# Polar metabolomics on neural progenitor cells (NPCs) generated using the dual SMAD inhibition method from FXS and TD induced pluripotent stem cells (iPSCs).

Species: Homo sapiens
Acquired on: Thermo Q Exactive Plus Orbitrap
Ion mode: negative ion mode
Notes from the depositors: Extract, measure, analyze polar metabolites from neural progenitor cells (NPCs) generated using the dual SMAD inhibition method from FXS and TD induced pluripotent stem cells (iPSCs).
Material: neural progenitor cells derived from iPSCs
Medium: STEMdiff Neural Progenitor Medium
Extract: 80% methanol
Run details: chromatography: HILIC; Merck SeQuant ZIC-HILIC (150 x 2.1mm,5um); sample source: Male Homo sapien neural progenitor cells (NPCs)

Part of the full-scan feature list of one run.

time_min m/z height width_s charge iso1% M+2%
2.47 107.031 1.3e5 6 - - -
2.50 96.968 2.0e5 34 - - -
2.52 117.019 9.0e5 33 - - -
2.52 155.035 5.4e5 34 - - -
2.52 182.046 4.2e5 30 - - -
2.52 146.046 3.2e5 34 - - -
2.52 240.089 3.2e5 24 - - -
2.52 139.014 3.0e5 30 - - -
2.52 132.038 3.0e5 41 - - -
2.52 214.109 2.2e5 26 - - -
2.52 190.081 2.1e5 31 - - -
2.52 134.054 2.1e5 31 - - -
2.52 131.060 2.1e5 53 - - -
2.52 199.098 1.8e5 80 - - -
2.52 141.020 1.8e5 7 - - -
2.52 129.045 1.7e5 26 - - -
2.52 129.029 1.7e5 9 - - -
2.52 254.116 1.5e5 10 - - -
2.52 103.029 1.5e5 29 - - -
2.52 165.066 1.4e5 6 - - -
2.52 205.109 1.4e5 7 - - -
2.54 118.003 4.6e5 31 - - -
2.54 172.990 4.4e5 9 - - -
2.54 206.068 2.8e5 33 - - -
2.54 217.084 2.5e5 27 - - -
2.54 92.013 2.4e5 80 - - -
2.54 108.027 2.2e5 7 - - -
2.54 195.051 2.2e5 19 - - -
2.54 171.030 2.1e5 14 - - -
2.54 207.052 2.1e5 20 - - -
2.54 176.093 2.0e5 40 - - -
2.54 199.081 2.0e5 41 - - -
2.54 204.052 1.8e5 31 - - -
2.54 151.025 1.7e5 11 - - -
2.54 179.093 1.7e5 37 - - -
2.54 167.045 1.7e5 21 - - -
2.54 134.006 1.6e5 13 - - -
2.54 228.052 1.4e5 14 - - -
2.54 209.067 1.4e5 7 - - -
2.57 357.062 2.5e5 14 1 19 -
2.57 182.963 1.8e5 9 - - -
2.57 101.982 1.7e5 9 - - -
2.59 171.011 3.0e5 13 - - -
2.59 212.075 1.8e5 34 - - -
2.59 188.046 1.5e5 26 - - -
2.62 186.066 2.1e5 31 - - -
2.62 201.041 2.0e5 24 - - -
2.62 141.020 1.9e5 16 - - -
2.62 188.082 1.8e5 33 - - -
2.62 180.033 1.6e5 6 - - -
2.62 188.065 1.6e5 16 - - -
2.62 145.059 1.4e5 11 - - -
2.62 163.050 1.4e5 7 - - -
2.62 217.109 1.3e5 14 - - -
2.62 169.061 1.3e5 11 - - -
2.64 165.030 1.5e5 9 - - -
2.64 211.082 1.3e5 7 - - -
2.69 199.062 5.8e5 34 - - -
2.69 106.047 3.0e5 19 - - -
2.69 181.051 2.2e5 36 - - -
2.69 195.067 1.8e5 34 - - -
2.69 131.070 1.7e5 11 - - -
2.69 205.109 1.6e5 6 - - -
2.69 279.101 1.6e5 37 - - -
2.69 219.052 1.4e5 17 - - -
2.73 74.989 2.5e5 14 - - -
2.73 92.020 1.6e5 7 - - -
2.73 103.998 1.5e5 10 - - -
2.73 102.018 1.3e5 20 - - -
2.78 106.036 3.3e5 13 - - -
2.78 220.064 2.0e5 27 - - -
2.81 482.349 3.1e5 30 - - -
2.81 157.086 1.5e5 7 - - -
2.81 143.070 1.4e5 24 - - -
2.85 134.046 2.9e5 33 - - -
2.85 174.086 2.0e5 29 - - -
2.85 179.093 1.9e5 17 - - -
2.85 205.109 1.7e5 7 - - -
2.85 188.065 1.6e5 7 - - -
2.85 142.061 1.6e5 6 - - -
2.85 139.069 1.6e5 9 - - -
2.85 181.072 1.5e5 11 - - -
2.85 198.041 1.5e5 9 - - -
2.85 189.089 1.4e5 6 - - -
2.85 108.027 1.4e5 24 - - -
2.85 163.025 1.3e5 17 - - -
2.88 156.040 1.9e5 16 - - -
2.90 212.074 2.0e5 97 - - -
2.92 209.045 3.0e5 27 - - -
2.92 192.049 1.9e5 27 - - -
2.95 98.948 4.2e5 7 - - -
2.95 107.049 3.5e5 160 - - -
2.95 171.102 1.6e5 41 - - -
2.95 100.945 1.4e5 6 - - -
2.97 149.000 2.8e5 19 - - -
2.97 122.032 1.8e5 19 - - -
2.97 91.039 1.3e5 13 - - -
3.00 115.002 1.4e5 36 - - -
3.02 101.059 6.9e5 63 - - -
3.02 157.086 1.5e5 14 - - -
